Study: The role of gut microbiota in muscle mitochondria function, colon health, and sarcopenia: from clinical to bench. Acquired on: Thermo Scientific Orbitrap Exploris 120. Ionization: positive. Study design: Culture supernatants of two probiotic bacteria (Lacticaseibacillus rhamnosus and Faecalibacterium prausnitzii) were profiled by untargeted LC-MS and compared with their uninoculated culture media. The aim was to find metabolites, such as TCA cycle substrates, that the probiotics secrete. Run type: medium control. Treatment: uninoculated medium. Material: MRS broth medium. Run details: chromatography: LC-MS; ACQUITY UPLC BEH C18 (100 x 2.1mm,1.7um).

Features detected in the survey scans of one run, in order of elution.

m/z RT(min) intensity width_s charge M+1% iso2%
754.5 0.63 7.0e6 3 - - -
797.0 0.63 5.7e6 4 - - -
774.5 0.63 5.7e6 5 - - -
415.3 0.63 5.7e6 2 - - -
675.4 0.63 5.3e6 5 - - -
752.5 0.63 5.3e6 10 - - -
544.3 0.63 5.0e6 5 - - -
754.0 0.63 4.6e6 3 - - -
675.9 0.63 4.0e6 5 - - -
504.3 0.64 7.8e6 5 - - -
102.1 0.64 6.6e6 17 - - -
776.5 0.64 6.5e6 4 - - -
698.0 0.64 5.5e6 7 - - -
588.4 0.64 5.1e6 7 - - -
819.0 0.64 4.9e6 4 - - -
775.5 0.64 4.7e6 5 - - -
840.6 0.64 4.6e6 7 - - -
720.0 0.64 4.6e6 6 - - -
89.5 0.64 4.4e6 3 - - -
776.0 0.64 4.3e6 4 - - -
557.0 0.65 5.6e6 4 - - -
542.7 0.65 2.3e6 3 - - -
756.0 0.66 7.8e6 6 - - -
719.5 0.66 7.0e6 5 - - -
228.1 0.66 6.6e6 3 - - -
211.1 0.66 4.1e6 5 - - -
821.0 0.66 3.5e6 15 - - -
1048.1 0.66 1.5e6 11 - - -
798.5 0.67 7.4e6 4 - - -
862.6 0.67 5.6e6 6 - - -
632.4 0.67 4.7e6 8 - - -
557.4 0.67 4.6e6 4 - - -
820.0 0.67 3.9e6 6 - - -
262.1 0.67 3.5e6 3 - - -
1033.0 0.67 1.6e6 5 - - -
548.4 0.68 6.9e6 4 - - -
137.1 0.68 5.1e6 3 - - -
819.5 0.68 4.7e6 7 - - -
763.5 0.69 6.8e6 5 - - -
541.3 0.69 6.0e6 4 - - -
841.6 0.69 5.2e6 11 1 77 -
742.0 0.69 5.2e6 7 - - -
778.5 0.69 4.9e6 5 - - -
820.5 0.69 4.6e6 8 - - -
94.4 0.69 4.4e6 6 - - -
863.1 0.69 3.7e6 7 - - -
625.3 0.69 3.5e6 3 - - -
798.5 0.69 2.8e6 5 - - -
798.0 0.69 1.5e6 7 - - -
710.5 0.69 1.3e6 12 - - -
1003.7 0.69 1.2e6 6 - - -
96.7 0.70 6.8e6 10 - - -
858.6 0.70 6.5e6 10 - - -
585.3 0.70 6.2e6 4 - - -
676.4 0.70 5.6e6 5 - - -
764.0 0.70 5.4e6 6 - - -
72.2 0.70 3.6e6 5 - - -
261.1 0.70 3.5e6 6 - - -
547.3 0.70 2.1e6 4 - - -
282.1 0.70 1.8e6 3 - - -
634.4 0.70 1.8e6 4 - - -
660.4 0.72 4.6e6 3 - - -
921.1 0.72 4.0e6 3 - - -
855.6 0.72 3.8e6 3 - - -
877.6 0.72 3.4e6 5 - - -
225.1 0.72 2.9e6 5 - - -
669.3 0.72 2.9e6 5 - - -
921.6 0.72 2.9e6 3 - - -
878.1 0.72 2.9e6 5 - - -
900.1 0.72 2.3e6 4 1 52 -
669.4 0.72 1.1e6 4 - - -
242.1 0.73 6.6e6 7 - - -
251.1 0.73 4.8e6 5 - - -
863.6 0.73 4.3e6 8 - - -
899.6 0.73 3.6e6 4 - - -
906.6 0.73 2.6e6 3 - - -
859.1 0.73 2.5e6 5 - - -
881.0 0.73 1.6e6 8 - - -
836.5 0.74 6.6e6 3 - - -
786.0 0.74 4.2e6 11 - - -
99.2 0.74 4.0e6 11 - - -
842.1 0.74 2.3e6 8 - - -
865.5 0.74 1.3e6 4 - - -
84.1 0.74 1.2e6 7 - - -
164.1 0.75 8.1e6 5 - - -
636.4 0.75 5.8e6 6 - - -
837.1 0.75 2.4e6 4 - - -
132.1 0.75 1.7e6 17 - - -
629.3 0.76 4.8e6 6 - - -
577.7 0.76 3.1e6 10 - - -
713.3 0.76 3.0e6 7 - - -
592.7 0.76 2.7e6 13 - - -
583.1 0.76 2.0e6 7 - - -
578.1 0.76 2.0e6 9 - - -
577.4 0.76 1.7e6 14 - - -
1077.4 0.76 1.6e6 15 - - -
1004.2 0.76 1.1e6 5 - - -
152.1 0.76 1.1e6 4 - - -
346.7 0.77 6.5e6 5 - - -
577.0 0.77 2.3e6 5 - - -
303.1 0.77 2.2e6 11 - - -
423.3 0.77 1.7e6 5 - - -
1046.7 0.77 7.6e5 7 - - -
355.7 0.78 3.6e6 8 - - -
77.0 0.78 3.4e6 7 - - -
285.1 0.78 2.0e6 4 - - -
1018.7 0.78 1.5e6 8 - - -
913.6 0.79 7.8e6 13 - - -
822.0 0.79 7.6e6 11 - - -
720.4 0.79 7.5e6 5 1 28 -
914.1 0.79 7.2e6 4 - - -
166.1 0.79 6.9e6 5 - - -
884.6 0.79 4.7e6 5 - - -
808.0 0.79 4.2e6 13 - - -
214.1 0.79 3.9e6 4 - - -
213.1 0.79 3.1e6 4 - - -
929.1 0.79 2.9e6 8 - - -
197.1 0.79 2.4e6 5 - - -
252.1 0.79 2.3e6 6 - - -
1062.4 0.79 2.1e6 3 - - -
713.4 0.79 1.6e6 9 - - -
713.9 0.79 1.6e6 5 - - -
793.2 0.79 1.5e6 5 - - -
1113.8 0.79 1.4e6 4 - - -
113.1 0.79 1.3e6 5 - - -
118.1 0.79 9.9e5 26 - - -
223.1 0.79 9.5e5 4 - - -
657.4 0.80 7.8e6 7 - - -
865.6 0.80 7.1e6 11 1 47 -
807.5 0.80 5.6e6 7 - - -
836.5 0.80 4.6e6 7 - - -
885.6 0.80 4.6e6 5 1 74 -
907.1 0.80 4.0e6 5 - - -
182.1 0.80 3.9e6 5 - - -
101.6 0.80 3.6e6 11 - - -
906.6 0.80 3.4e6 5 - - -
72.6 0.80 2.7e6 5 - - -
591.7 0.80 2.6e6 10 - - -
254.1 0.80 2.0e6 5 - - -
902.1 0.81 7.8e6 12 - - -
369.2 0.81 7.6e6 7 - - -
844.0 0.81 7.5e6 8 - - -
680.4 0.81 7.2e6 5 1 35 -
866.1 0.81 5.0e6 6 - - -
229.1 0.81 4.9e6 3 1 24 -
99.2 0.81 4.6e6 8 - - -
673.3 0.81 4.4e6 5 1 31 -
144.1 0.81 4.2e6 6 - - -
907.6 0.81 3.6e6 7 1 56 -
162.1 0.81 3.3e6 8 - - -
885.1 0.81 3.1e6 4 - - -
896.1 0.81 2.2e6 4 - - -
951.1 0.81 2.0e6 11 - - -
887.1 0.81 2.0e6 7 - - -
771.5 0.81 1.3e6 8 - - -
161.1 0.81 1.0e6 3 - - -
1135.8 0.81 9.4e5 6 - - -
900.6 0.83 8.4e6 12 - - -
764.5 0.83 8.2e6 5 1 43 -
892.1 0.83 7.4e6 6 - - -
607.1 0.83 5.0e6 14 - - -
868.5 0.83 4.2e6 5 - - -
929.1 0.83 3.8e6 2 - - -
757.4 0.83 3.5e6 5 - - -
81.9 0.83 3.0e6 6 - - -
592.1 0.83 2.5e6 15 1 59 -
583.4 0.83 2.2e6 3 - - -
901.1 0.84 7.6e6 10 - - -
880.6 0.84 4.8e6 7 - - -
830.0 0.84 4.2e6 9 - - -
917.6 0.84 2.9e6 7 - - -
863.6 0.84 2.9e6 2 - - -
950.6 0.84 1.9e6 11 - - -
301.1 0.85 5.1e6 5 - - -
701.4 0.85 3.6e6 7 - - -
349.2 0.85 3.1e6 9 - - -
586.1 0.85 1.5e6 7 - - -
755.0 0.85 1.4e6 11 - - -
150.1 0.85 1.2e6 3 - - -
218.1 0.85 1.0e6 4 - - -
872.6 0.86 4.8e6 8 - - -
938.6 0.86 3.9e6 7 - - -
607.4 0.86 3.5e6 12 - - -
912.5 0.86 1.6e6 3 - - -
610.1 0.86 1.3e6 4 - - -
77.4 0.87 6.4e6 8 - - -
226.1 0.87 4.1e6 5 - - -
606.7 0.87 3.5e6 15 1 54 -
717.4 0.87 2.8e6 7 1 36 -
597.7 0.87 2.4e6 8 - - -
777.0 0.87 1.6e6 5 - - -
260.1 0.87 1.4e6 7 - - -
1003.7 0.87 9.5e5 5 - - -
86.7 0.88 5.1e6 8 - - -
724.5 0.88 4.1e6 9 1 36 -
622.4 0.88 2.7e6 11 - - -
140.1 0.88 2.1e6 7 - - -
77.5 0.88 1.9e6 8 - - -
70.1 0.88 1.7e6 11 - - -
924.6 0.88 1.6e6 6 - - -
